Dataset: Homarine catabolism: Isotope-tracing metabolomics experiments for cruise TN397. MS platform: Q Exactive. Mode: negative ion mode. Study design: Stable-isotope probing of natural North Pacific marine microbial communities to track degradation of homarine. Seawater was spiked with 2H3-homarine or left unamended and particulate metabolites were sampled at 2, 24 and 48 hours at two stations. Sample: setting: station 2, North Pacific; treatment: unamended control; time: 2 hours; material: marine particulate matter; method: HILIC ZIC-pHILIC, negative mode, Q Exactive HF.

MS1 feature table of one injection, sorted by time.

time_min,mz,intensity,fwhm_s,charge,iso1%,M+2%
11.54,71.013,4.2e5,12,-,-,-
11.54,80.011,5.1e4,56,-,-,-
11.55,148.961,4.9e4,16,-,-,-
11.57,318.096,4.0e5,11,1,12,-
11.57,171.006,3.5e5,11,-,-,-
11.57,197.021,1.2e5,10,-,-,-
11.57,113.023,4.1e4,6,-,-,-
11.58,214.048,3.9e5,8,-,-,-
11.58,76.990,1.8e5,56,-,-,-
11.58,256.095,1.2e5,12,-,-,-
11.60,144.014,7.3e4,5,-,-,-
11.61,101.060,2.5e5,223,-,-,-
11.61,164.071,1.0e5,12,-,-,-
11.61,278.001,8.9e4,6,-,-,-
11.61,292.072,6.8e4,12,-,-,-
11.61,78.958,5.3e4,12,-,-,-
11.63,174.954,2.0e5,10,-,-,-
11.63,61.027,9.5e4,12,-,-,-
11.63,61.004,6.8e4,9,-,-,-
11.63,226.049,5.2e4,7,-,-,-
11.63,156.943,4.7e4,10,-,-,-
11.64,232.924,2.9e5,9,-,-,-
11.64,173.957,2.7e5,12,1,20,-
11.64,96.984,1.8e5,21,-,-,-
11.66,188.056,3.4e5,14,-,-,-
11.66,147.029,1.3e5,18,-,-,-
11.66,209.934,1.3e5,10,-,-,-
11.66,288.909,1.0e5,10,-,-,-
11.66,183.067,6.5e4,5,-,-,-
11.66,165.040,4.2e4,7,-,-,-
11.66,117.045,4.2e4,8,-,-,-
11.66,212.937,4.1e4,12,-,-,-
11.68,134.960,2.1e5,29,-,-,-
11.68,310.902,1.5e5,7,-,-,-
11.68,130.956,9.9e4,18,-,-,-
11.68,152.970,8.5e4,16,-,-,-
11.68,160.051,7.6e4,5,-,-,-
11.68,259.013,7.2e4,6,-,-,-
11.68,91.039,5.6e4,34,-,-,-
11.69,210.931,4.8e5,12,-,-,-
11.69,286.912,2.0e5,8,-,-,-
11.69,77.968,1.0e5,17,-,-,-
11.69,235.953,8.5e4,26,-,-,-
11.69,225.089,7.2e4,8,-,-,-
11.69,148.062,4.7e4,4,-,-,-
11.71,346.056,2.7e5,23,-,-,-
11.71,84.008,2.0e5,49,-,-,-
11.71,194.905,1.6e5,23,-,-,-
11.71,98.035,8.4e4,8,-,-,-
11.71,292.892,7.4e4,5,-,-,-
11.71,171.138,4.2e4,8,-,-,-
11.72,111.019,1.6e5,43,-,-,-
11.72,96.008,8.7e4,39,-,-,-
11.72,397.989,7.5e4,11,-,-,-
11.72,155.946,6.9e4,13,-,-,-
11.72,93.000,6.9e4,37,-,-,-
11.72,132.953,4.9e4,5,-,-,-
11.74,78.966,9.6e4,32,-,-,-
11.74,205.159,6.8e4,5,-,-,-
11.74,151.051,4.1e4,7,-,-,-
11.75,99.019,2.3e5,71,-,-,-
11.75,61.115,1.9e5,26,-,-,-
11.75,69.008,1.4e5,24,-,-,-
11.75,61.036,1.3e5,45,-,-,-
11.75,67.029,1.3e5,27,-,-,-
11.75,94.931,1.0e5,7,-,-,-
11.75,337.906,9.8e4,70,-,-,-
11.75,346.872,6.0e4,14,-,-,-
11.77,320.011,3.6e5,18,-,-,-
11.77,98.024,1.9e5,74,-,-,-
11.77,94.996,4.5e4,9,-,-,-
11.78,107.043,3.4e5,65,-,-,-
11.78,76.987,1.7e5,8,-,-,-
11.78,76.003,1.4e5,21,-,-,-
11.78,100.039,1.1e5,39,-,-,-
11.78,138.030,9.3e4,19,-,-,-
11.78,101.034,8.9e4,25,-,-,-
11.78,135.067,7.7e4,27,-,-,-
11.78,162.078,7.0e4,27,-,-,-
11.78,169.098,6.9e4,26,-,-,-
11.78,154.061,5.2e4,5,-,-,-
11.80,61.017,4.6e5,7,-,-,-
11.81,211.037,3.5e5,11,-,-,-
11.81,237.124,9.0e4,47,-,-,-
11.81,73.016,7.5e4,118,-,-,-
11.81,61.043,6.4e4,33,-,-,-
11.81,135.970,5.6e4,15,-,-,-
11.83,93.033,2.8e5,86,-,-,-
11.83,61.027,1.1e5,30,-,-,-
11.83,315.081,9.4e4,16,-,-,-
11.83,188.023,7.0e4,20,-,-,-
11.84,186.025,4.2e5,19,-,-,-
11.84,168.027,2.2e5,21,-,-,-
11.84,121.040,1.4e5,8,-,-,-
11.84,205.159,7.0e4,33,-,-,-
11.84,210.078,6.2e4,22,-,-,-
11.86,315.069,2.2e5,15,1,23,-
11.86,181.014,1.7e5,12,-,-,-
11.86,113.035,1.2e5,66,-,-,-
11.86,129.030,7.0e4,44,-,-,-
11.86,157.011,5.7e4,4,-,-,-
11.86,95.060,5.0e4,15,-,-,-
11.86,214.077,4.5e4,11,-,-,-
11.87,105.045,5.0e5,52,-,-,-
11.87,74.024,4.4e5,24,-,-,-
11.87,95.024,3.3e5,93,-,-,-
11.87,144.056,1.6e5,18,-,-,-
11.87,137.035,1.4e5,86,-,-,-
11.87,146.071,1.3e5,15,-,-,-
11.87,96.959,1.2e5,29,-,-,-
11.87,133.040,1.0e5,14,-,-,-
11.87,202.073,9.8e4,48,-,-,-
11.87,135.055,9.5e4,31,-,-,-
11.87,145.952,7.0e4,12,-,-,-
11.87,126.030,5.3e4,5,-,-,-
11.87,204.089,4.7e4,7,-,-,-
11.89,202.003,8.0e4,22,-,-,-
11.89,293.099,5.5e4,6,-,-,-
11.89,201.078,4.2e4,12,-,-,-
11.90,187.026,6.2e4,15,-,-,-
11.92,194.996,1.6e5,16,-,-,-
11.92,283.264,1.1e5,125,-,-,-
11.92,170.996,7.1e4,24,-,-,-
11.92,183.067,5.8e4,5,-,-,-
11.92,228.089,5.2e4,19,-,-,-
11.92,226.917,5.2e4,32,-,-,-
11.92,169.051,5.1e4,10,-,-,-
11.92,337.051,4.8e4,9,-,-,-
11.93,63.999,8.5e4,97,-,-,-
11.93,217.083,8.1e4,19,-,-,-
11.93,119.060,7.3e4,28,-,-,-
11.93,129.018,6.5e4,24,-,-,-
11.93,91.039,6.4e4,51,-,-,-
11.95,162.078,6.4e4,6,-,-,-
11.96,81.045,3.5e5,154,-,-,-
11.96,214.081,8.8e4,18,-,-,-
11.96,95.060,4.5e4,15,-,-,-
11.98,272.054,8.5e4,15,-,-,-
11.98,130.956,4.2e4,17,-,-,-
11.99,61.003,1.6e5,22,-,-,-
11.99,61.010,4.5e4,10,-,-,-
12.01,185.083,7.2e4,10,-,-,-
12.02,87.044,3.4e5,215,-,-,-
12.04,66.008,3.5e5,8,-,-,-
12.04,76.987,2.5e5,4,-,-,-
12.04,108.019,2.3e5,10,-,-,-
12.04,114.019,1.6e5,74,-,-,-
12.04,76.003,1.6e5,5,-,-,-
12.04,88.003,1.2e5,195,-,-,-
12.04,140.046,9.1e4,39,-,-,-
12.04,94.040,6.9e4,25,-,-,-
12.04,119.035,4.6e4,9,-,-,-
12.04,115.050,4.1e4,6,-,-,-
12.05,339.904,4.2e4,19,-,-,-
12.07,339.024,4.6e4,8,-,-,-
12.08,215.009,5.3e4,31,-,-,-
12.08,113.023,4.7e4,35,-,-,-
12.10,118.040,2.3e5,9,-,-,-
12.10,174.067,6.2e4,19,-,-,-
12.10,84.044,4.1e4,12,-,-,-
12.12,96.984,1.5e5,28,-,-,-
12.12,159.029,7.6e4,39,-,-,-
12.12,209.934,6.6e4,28,-,-,-
12.12,377.086,4.8e4,12,-,-,-
12.12,191.093,4.2e4,11,-,-,-
12.13,186.078,1.7e5,49,-,-,-
12.13,255.233,1.6e5,186,-,-,-
12.13,183.067,8.1e4,6,-,-,-
12.13,286.912,6.4e4,26,-,-,-
12.13,82.960,5.0e4,52,-,-,-
12.13,155.946,4.6e4,25,-,-,-
12.13,135.970,4.5e4,23,-,-,-
12.13,225.089,4.0e4,5,-,-,-
12.15,152.970,7.1e4,43,-,-,-
12.15,346.872,4.9e4,32,-,-,-
12.15,191.057,4.6e4,18,-,-,-
12.15,137.046,4.2e4,5,-,-,-
12.16,154.947,4.0e5,30,-,-,-
12.16,341.109,2.6e5,13,-,-,-
12.16,232.925,1.3e5,23,-,-,-
12.16,136.957,4.7e4,7,-,-,-
12.19,160.061,4.6e5,11,-,-,-
12.19,131.082,1.7e5,11,-,-,-
12.19,174.954,1.0e5,29,-,-,-
12.19,77.968,5.3e4,32,-,-,-
12.21,174.088,1.4e5,11,-,-,-
12.21,288.909,4.4e4,7,-,-,-
12.21,117.045,4.3e4,11,-,-,-
12.22,204.089,4.1e4,17,-,-,-
12.24,173.957,1.6e5,29,-,-,-
12.24,68.024,4.8e4,8,-,-,-
12.25,76.987,2.4e5,7,-,-,-
12.25,134.071,1.1e5,21,-,-,-
12.25,161.082,8.2e4,21,-,-,-
12.25,162.078,5.6e4,56,-,-,-
12.25,210.078,5.0e4,11,-,-,-
12.25,174.040,4.7e4,9,-,-,-
12.25,79.029,4.6e4,7,-,-,-
12.27,88.039,2.8e5,13,-,-,-
12.27,116.927,2.0e5,132,-,-,-
